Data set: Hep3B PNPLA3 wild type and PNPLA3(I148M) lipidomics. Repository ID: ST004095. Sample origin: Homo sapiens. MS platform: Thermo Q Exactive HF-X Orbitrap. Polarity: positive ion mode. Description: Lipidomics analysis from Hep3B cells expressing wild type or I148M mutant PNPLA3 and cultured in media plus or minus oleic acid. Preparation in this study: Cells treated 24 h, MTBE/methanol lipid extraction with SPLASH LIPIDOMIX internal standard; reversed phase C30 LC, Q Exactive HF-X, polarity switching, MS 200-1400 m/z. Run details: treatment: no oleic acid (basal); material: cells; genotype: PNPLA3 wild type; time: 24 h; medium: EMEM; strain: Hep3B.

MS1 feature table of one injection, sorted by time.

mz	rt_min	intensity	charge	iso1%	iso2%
1678.4945	19.95	3.6e6	1	55	-
943.7150	19.95	3.0e6	1	69	53
978.8107	19.95	2.5e6	1	61	-
702.6506	19.95	2.2e6	-	-	-
1766.5257	19.95	2.2e6	1	52	-
927.8026	19.95	1.7e6	-	-	-
952.8095	19.95	1.4e6	-	-	-
842.8615	19.95	1.3e6	-	-	-
1397.0224	19.95	1.3e6	-	-	-
1777.5219	19.95	1.1e6	1	161	-
905.7512	19.95	1.0e6	-	-	-
931.0309	19.95	9.5e5	-	-	-
688.5204	19.95	8.9e5	-	-	-
986.8866	19.95	7.1e5	-	-	-
927.7410	19.97	7.4e6	1	72	-
1651.4761	19.97	7.3e6	1	116	83
890.7786	19.97	6.5e6	1	54	21
815.7826	19.97	3.6e6	-	-	-
1739.5070	19.97	3.3e6	1	137	96
1637.4592	19.97	3.1e6	1	143	80
1656.4298	19.97	1.5e6	1	108	-
964.8280	19.97	1.4e6	-	-	-
760.6737	19.97	1.3e6	-	-	-
649.5192	19.97	1.3e6	-	-	-
828.7431	19.97	1.2e6	-	-	-
202.1808	19.97	1.0e6	-	-	-
208.6849	19.97	9.4e5	-	-	-
713.6556	19.97	8.0e5	-	-	-
1642.4142	19.97	7.9e5	-	-	-
509.4563	19.98	7.8e6	1	32	-
1599.4450	19.98	6.3e6	1	127	69
864.7628	19.98	5.1e6	1	67	21
1713.4902	19.98	3.9e6	1	132	86
829.6682	19.98	3.8e6	1	60	-
1687.4767	19.98	3.0e6	1	98	-
1605.4055	19.98	2.2e6	-	-	-
802.0597	19.98	1.9e6	-	-	-
827.7502	19.98	1.8e6	-	-	-
704.6305	19.98	1.7e6	-	-	-
1630.4138	19.98	1.7e6	1	141	77
841.8469	19.98	1.7e6	-	-	-
1604.4005	19.98	1.3e6	-	-	-
664.4568	19.98	1.3e6	-	-	-
874.7279	19.98	1.3e6	-	-	-
1751.5060	19.98	1.2e6	1	88	-
290.2687	19.98	1.2e6	-	-	-
302.7888	19.98	1.2e6	-	-	-
496.4206	19.98	1.2e6	-	-	-
1000.8943	19.98	1.0e6	-	-	-
208.6898	19.98	9.6e5	-	-	-
1694.4387	19.98	9.6e5	1	122	-
816.5159	19.98	9.3e5	-	-	-
901.7248	20.00	7.0e6	1	72	-
537.4878	20.00	5.7e6	1	38	-
917.6987	20.00	3.4e6	-	-	-
1573.4273	20.00	3.1e6	1	93	-
623.5039	20.00	2.6e6	-	-	-
815.5009	20.00	1.5e6	-	-	-
1720.4579	20.00	1.5e6	-	-	-
246.1010	20.00	1.4e6	-	-	-
963.8188	20.00	1.4e6	-	-	-
803.0516	20.00	8.9e5	-	-	-
790.5886	20.00	7.2e5	-	-	-
787.6780	20.01	5.0e6	1	47	15
962.8169	20.01	1.4e6	-	-	-
839.7521	20.01	1.2e6	-	-	-
217.1045	20.01	1.1e6	-	-	-
504.0407	20.01	7.0e5	-	-	-
1000.8325	20.03	5.3e6	1	70	34
663.6396	20.03	1.1e6	-	-	-
602.5219	20.03	6.3e5	-	-	-
936.8003	20.04	6.0e6	1	77	-
419.3154	20.04	1.3e6	-	-	-
588.5058	20.04	8.7e5	-	-	-
916.7934	20.06	2.8e6	-	-	-
881.6995	20.06	2.3e6	1	71	-
759.6728	20.06	1.9e6	-	-	-
587.5031	20.06	1.3e6	-	-	-
964.9095	20.06	1.1e6	-	-	-
384.3257	20.06	1.1e6	-	-	-
860.6727	20.06	8.5e5	-	-	-
644.4937	20.06	8.1e5	-	-	-
234.0969	20.06	7.7e5	-	-	-
903.8209	20.06	6.9e5	-	-	-
865.7254	20.07	6.8e6	1	69	22
955.7707	20.07	4.8e6	1	61	28
825.6943	20.07	2.9e6	-	-	-
891.7414	20.07	2.0e6	1	68	-
526.4312	20.07	1.8e6	1	26	-
1006.8479	20.07	1.3e6	1	94	-
841.6690	20.07	9.9e5	1	64	-
679.5668	20.07	7.3e5	-	-	-
725.6081	20.07	6.9e5	-	-	-
424.3628	20.07	6.5e5	-	-	-
971.7459	20.09	1.8e6	1	77	-
1768.5427	20.09	1.3e6	-	-	-
680.4799	20.09	9.2e5	-	-	-
1005.8552	20.09	7.9e5	-	-	-
1870.5042	20.10	1.7e6	1	82	-
211.1326	20.10	7.0e5	-	-	-
980.8266	20.12	5.3e6	1	50	24
945.7305	20.12	4.8e6	1	59	30
746.6588	20.12	3.5e6	1	28	-
699.6034	20.12	3.2e6	-	-	-
966.8482	20.12	1.8e6	-	-	-
907.7741	20.12	1.8e6	-	-	-
369.3513	20.12	1.6e6	-	-	-
1831.5710	20.12	1.4e6	1	140	97
1743.5320	20.12	1.1e6	1	65	-
452.3943	20.12	9.7e5	-	-	-
352.2454	20.12	9.2e5	-	-	-
370.3544	20.12	8.1e5	-	-	-
954.8106	20.13	6.0e6	1	62	-
919.7149	20.13	5.6e6	1	58	23
625.5181	20.13	3.1e6	-	-	-
1805.5547	20.13	2.6e6	1	113	-
941.8342	20.13	1.7e6	-	-	-
939.8122	20.13	1.6e6	-	-	-
882.7592	20.13	9.8e5	-	-	-
231.1960	20.13	6.5e5	-	-	-
1779.5386	20.15	2.3e6	1	167	-
890.9596	20.15	1.3e6	-	-	-
930.8111	20.16	6.3e6	1	74	-
599.5031	20.16	3.2e6	-	-	-
895.7142	20.17	3.3e6	-	-	-
915.8142	20.17	2.3e6	-	-	-
1703.5081	20.19	5.3e6	1	119	-
1666.4924	20.19	3.1e6	-	-	-
1710.4766	20.19	2.7e6	-	-	-
218.6922	20.19	1.8e6	-	-	-
882.3989	20.20	2.5e6	-	-	-
841.5819	20.22	7.8e6	-	-	-
856.0502	20.22	7.0e6	-	-	-
857.0646	20.22	4.2e6	-	-	-
842.5736	20.22	3.7e6	-	-	-
1684.4590	20.22	3.5e6	1	138	-
890.8137	20.22	3.3e6	-	-	-
212.1941	20.22	2.8e6	-	-	-
212.4395	20.22	2.3e6	-	-	-
214.4153	20.23	7.0e6	-	-	-
212.1885	20.23	3.2e6	-	-	-
831.7406	20.23	2.8e6	-	-	-
302.7943	20.23	2.4e6	-	-	-
212.4446	20.23	1.9e6	-	-	-
822.3137	20.25	2.3e6	-	-	-
205.9407	20.25	1.8e6	-	-	-
815.8944	20.26	5.6e6	-	-	-
830.7191	20.26	3.8e6	-	-	-
816.8877	20.26	3.3e6	-	-	-
205.6901	20.26	3.0e6	-	-	-
302.7893	20.26	2.6e6	-	-	-
878.7840	20.28	5.2e6	1	70	-
1632.4327	20.28	4.4e6	1	109	50
205.9358	20.28	2.6e6	-	-	-
1607.4179	20.29	4.9e6	1	45	-
521.4567	20.29	2.1e6	-	-	-
801.6943	20.31	7.6e6	1	68	-
1658.4476	20.32	4.7e6	1	101	-
214.4191	20.32	3.2e6	-	-	-
495.4404	20.32	3.1e6	-	-	-
843.6845	20.32	2.5e6	-	-	-
218.6980	20.32	2.0e6	-	-	-
868.2630	20.32	1.4e6	-	-	-
860.7684	20.34	6.2e6	-	-	-
848.6932	20.34	4.2e6	-	-	-
965.8376	20.34	4.1e6	-	-	-
967.8812	20.34	1.8e6	-	-	-
1730.5279	20.34	1.7e6	-	-	-
218.6923	20.34	1.6e6	-	-	-
218.9435	20.34	1.5e6	-	-	-
1616.4807	20.34	1.3e6	-	-	-
964.8324	20.35	4.0e6	-	-	-
895.7154	20.35	3.8e6	-	-	-
849.8687	20.35	3.8e6	-	-	-
1711.4820	20.35	3.5e6	-	-	-
1684.4609	20.35	2.9e6	-	-	-
614.4836	20.35	1.5e6	-	-	-
880.7886	20.35	1.5e6	-	-	-
313.2734	20.35	1.2e6	-	-	-
869.6992	20.37	4.2e6	1	77	-
274.2737	20.37	3.1e6	-	-	-
985.8825	20.37	2.6e6	-	-	-
1710.4799	20.37	2.0e6	-	-	-
704.6287	20.37	1.7e6	-	-	-
1667.5076	20.38	6.4e6	1	112	70
930.8101	20.38	6.3e6	1	47	-
1641.4928	20.38	3.2e6	1	116	97
627.5344	20.38	2.8e6	1	32	-
882.3972	20.38	2.4e6	-	-	-
724.6041	20.38	1.9e6	-	-	-
1615.4757	20.38	1.6e6	-	-	-
842.5798	20.38	1.5e6	-	-	-
496.4206	20.38	1.1e6	-	-	-
1757.5530	20.40	5.0e6	1	108	95
834.7548	20.40	3.7e6	1	46	-
896.7184	20.40	3.1e6	-	-	-
867.2726	20.40	2.1e6	-	-	-
666.6581	20.40	1.9e6	-	-	-
700.6064	20.40	1.7e6	-	-	-
628.4981	20.40	1.2e6	-	-	-
246.1010	20.40	9.4e5	-	-	-
217.1044	20.40	9.3e5	-	-	-
905.7562	20.41	7.2e6	1	59	-
956.8264	20.41	3.2e6	1	49	-
1783.5657	20.41	2.3e6	1	117	-
921.7284	20.41	1.8e6	1	88	-
663.6397	20.41	9.9e5	-	-	-
600.4685	20.41	8.5e5	-	-	-
1699.4805	20.43	1.4e6	-	-	-
218.2114	20.43	9.4e5	-	-	-
566.5219	20.43	8.0e5	-	-	-
1745.5542	20.44	6.1e6	1	138	74
944.8263	20.44	4.2e6	1	77	-
909.7293	20.44	2.2e6	-	-	-
1693.5223	20.46	7.7e6	1	115	63
617.5503	20.46	2.4e6	-	-	-
1738.5070	20.46	2.0e6	1	86	-
1028.8632	20.46	1.9e6	-	-	-
384.3256	20.46	1.6e6	-	-	-
1725.4981	20.46	1.6e6	-	-	-
732.5505	20.46	1.1e6	-	-	-
883.7143	20.47	5.7e6	1	56	-
1712.4882	20.47	3.7e6	1	135	78
870.2387	20.47	3.5e6	-	-	-
855.4293	20.47	3.1e6	-	-	-
579.5276	20.47	2.5e6	-	-	-
687.6305	20.47	2.5e6	-	-	-
905.8348	20.47	2.4e6	-	-	-
871.2548	20.47	2.3e6	-	-	-
845.7557	20.47	2.1e6	1	57	-
215.6982	20.47	1.6e6	-	-	-
215.9434	20.47	1.3e6	-	-	-
215.6922	20.49	1.9e6	-	-	-
1703.4527	20.49	1.7e6	-	-	-
591.5339	20.50	6.7e6	1	44	-
1686.4719	20.50	4.6e6	1	125	92
819.7461	20.50	1.4e6	-	-	-
438.3788	20.50	1.1e6	-	-	-
1660.4587	20.52	4.8e6	1	97	70
209.1942	20.52	1.9e6	-	-	-
209.1886	20.52	1.7e6	-	-	-
209.4395	20.52	1.4e6	-	-	-
1677.4392	20.52	1.1e6	-	-	-
857.6984	20.53	6.0e6	1	45	28
702.6505	20.53	2.2e6	-	-	-
496.4204	20.53	1.1e6	-	-	-
1603.4747	20.54	5.7e6	1	69	54
565.5150	20.54	5.3e6	1	49	-
843.8868	20.54	3.4e6	-	-	-
829.7439	20.54	3.3e6	-	-	-
867.7850	20.54	3.1e6	-	-	-
831.6833	20.54	2.5e6	-	-	-
830.7325	20.54	2.0e6	-	-	-
570.4573	20.54	1.9e6	-	-	-
526.4309	20.54	1.7e6	-	-	-
1670.5229	20.54	1.4e6	-	-	-
968.8829	20.54	1.4e6	-	-	-
1002.8474	20.56	4.2e6	1	91	-
1771.5665	20.56	3.7e6	1	142	99
718.6456	20.56	2.7e6	-	-	-
999.7769	20.56	1.4e6	-	-	-
512.4157	20.56	1.3e6	-	-	-
217.1044	20.56	1.3e6	-	-	-
664.4569	20.56	1.1e6	-	-	-
384.3255	20.56	1.0e6	-	-	-
745.6563	20.57	5.0e6	1	59	14
723.6008	20.57	3.4e6	-	-	-
983.8040	20.57	3.3e6	1	80	-
1797.5874	20.57	2.6e6	1	119	92
1823.6006	20.57	1.7e6	1	168	80
909.7289	20.57	1.2e6	-	-	-
1008.8569	20.59	6.1e6	1	59	27
973.7618	20.59	5.0e6	1	74	40
893.7563	20.59	4.1e6	-	-	-
679.5659	20.59	2.8e6	-	-	-
994.8784	20.59	2.4e6	-	-	-
944.2972	20.59	2.3e6	-	-	-
961.4864	20.59	2.3e6	-	-	-
482.4048	20.59	1.6e6	-	-	-
963.9060	20.59	1.6e6	-	-	-
760.5821	20.59	1.4e6	-	-	-
468.3886	20.59	1.1e6	-	-	-
600.4678	20.59	1.1e6	-	-	-
556.4415	20.59	1.0e6	-	-	-
246.1011	20.59	7.9e5	-	-	-
684.6114	20.60	2.2e6	-	-	-
683.6570	20.60	2.0e6	-	-	-
1861.6153	20.60	1.9e6	1	175	-
729.6572	20.60	1.7e6	-	-	-
419.3151	20.60	1.7e6	-	-	-
658.5098	20.60	1.2e6	-	-	-
719.6486	20.60	1.1e6	-	-	-
947.7455	20.62	4.2e6	-	-	-
653.5502	20.62	4.1e6	1	48	-
856.7438	20.62	2.8e6	-	-	-
699.6029	20.62	2.8e6	-	-	-
1836.6034	20.62	1.5e6	1	144	-
1759.5703	20.62	1.5e6	-	-	-
1411.2014	20.63	6.9e6	-	-	-
1004.8629	20.63	5.8e6	1	100	-
663.4531	20.63	2.3e6	-	-	-
871.7152	20.63	1.5e6	-	-	-
1600.4052	20.65	5.6e6	-	-	-
1811.5992	20.65	4.9e6	1	167	-
924.7503	20.65	4.1e6	-	-	-
1749.5749	20.65	2.1e6	-	-	-
313.3209	20.65	1.9e6	-	-	-
966.8488	20.65	1.8e6	-	-	-
1785.5829	20.66	6.5e6	1	118	-
910.7992	20.66	5.0e6	-	-	-
943.8423	20.66	4.4e6	-	-	-
1573.3853	20.66	4.3e6	1	121	63
225.6997	20.66	2.7e6	-	-	-
631.5651	20.66	2.7e6	-	-	-
932.8246	20.68	6.3e6	-	-	-
1767.5418	20.68	5.8e6	-	-	-
917.8301	20.68	4.5e6	1	87	-
895.9243	20.68	3.5e6	-	-	-
897.7304	20.68	3.3e6	-	-	-
1741.5262	20.69	6.6e6	1	68	-
933.8311	20.69	6.1e6	-	-	-
219.4469	20.69	2.7e6	-	-	-
870.2467	20.71	6.1e6	-	-	-
885.4604	20.71	5.6e6	-	-	-
219.2025	20.71	4.4e6	-	-	-
219.1959	20.71	4.4e6	-	-	-
1760.5684	20.71	4.0e6	-	-	-
219.4529	20.71	2.8e6	-	-	-
302.7919	20.71	2.6e6	-	-	-
860.7757	20.71	2.4e6	-	-	-
877.7233	20.72	6.5e6	-	-	-
214.4173	20.74	6.7e6	-	-	-
844.5652	20.75	6.6e6	-	-	-
1689.4931	20.75	6.4e6	-	-	-
906.8128	20.75	6.1e6	1	58	-
859.1058	20.75	5.9e6	-	-	-
212.6922	20.75	4.2e6	-	-	-
212.6981	20.75	4.0e6	-	-	-
212.9488	20.75	2.9e6	-	-	-
606.5517	20.78	3.6e6	-	-	-
212.9431	20.78	2.2e6	-	-	-
817.8873	20.80	7.5e6	-	-	-
214.4135	20.80	6.5e6	-	-	-
1662.4667	20.81	5.2e6	1	132	-
206.1941	20.81	2.4e6	-	-	-
206.4395	20.81	2.3e6	-	-	-
1636.4631	20.83	6.4e6	1	123	73
206.1886	20.83	2.3e6	-	-	-
952.8329	20.84	7.9e6	1	77	-
966.8477	20.84	7.2e6	1	67	-
845.7004	20.84	5.4e6	-	-	-
914.8164	20.84	3.7e6	-	-	-
927.8197	20.86	5.6e6	-	-	-
907.7716	20.86	5.0e6	-	-	-
575.5031	20.86	4.8e6	-	-	-
932.8277	20.86	4.7e6	1	58	-
888.8009	20.86	4.6e6	1	73	-
576.5063	20.86	3.0e6	-	-	-
897.7292	20.86	2.2e6	1	78	-
1787.6008	20.86	2.2e6	1	133	-
1723.5688	20.87	7.8e6	1	128	67
926.8166	20.87	5.8e6	-	-	-
796.7366	20.87	8.3e5	-	-	-
1703.5111	20.89	1.4e6	-	-	-
701.5826	20.89	9.9e5	-	-	-
921.7866	20.90	6.0e6	1	62	-
703.6255	20.90	5.9e6	-	-	-
1749.5857	20.90	4.7e6	1	121	78
1005.8636	20.90	2.2e6	-	-	-
1815.6285	20.90	2.2e6	-	-	-
1801.6157	20.90	2.2e6	1	151	-
1645.5234	20.90	2.1e6	1	135	81
964.9116	20.90	1.0e6	-	-	-
690.6183	20.92	7.3e6	1	57	-
1789.6146	20.92	5.0e6	1	123	75
1363.2030	20.92	3.7e6	1	101	-
1775.6004	20.92	3.1e6	1	151	-
908.7756	20.92	2.9e6	-	-	-
933.7871	20.92	2.4e6	1	72	-
973.8625	20.92	1.7e6	-	-	-
701.6544	20.92	1.1e6	-	-	-
883.0966	20.93	3.6e6	-	-	-
898.6389	20.93	3.2e6	-	-	-
1828.6353	20.93	2.4e6	1	69	-
1565.4088	20.93	2.1e6	-	-	-
899.6544	20.93	2.0e6	-	-	-
884.0865	20.93	1.9e6	-	-	-
222.9509	20.93	8.5e5	-	-	-
911.7452	20.95	6.0e6	1	66	20
891.9230	20.95	4.7e6	-	-	-
914.8172	20.95	4.5e6	1	67	-
932.8611	20.95	4.0e6	1	51	-
891.7169	20.95	4.0e6	-	-	-
836.7686	20.95	3.9e6	1	50	-
891.9025	20.95	3.2e6	-	-	-
978.8472	20.95	3.0e6	-	-	-
1563.3995	20.95	2.6e6	-	-	-
891.7371	20.95	2.5e6	-	-	-
1768.5547	20.95	2.4e6	1	93	60
222.6999	20.95	1.7e6	-	-	-
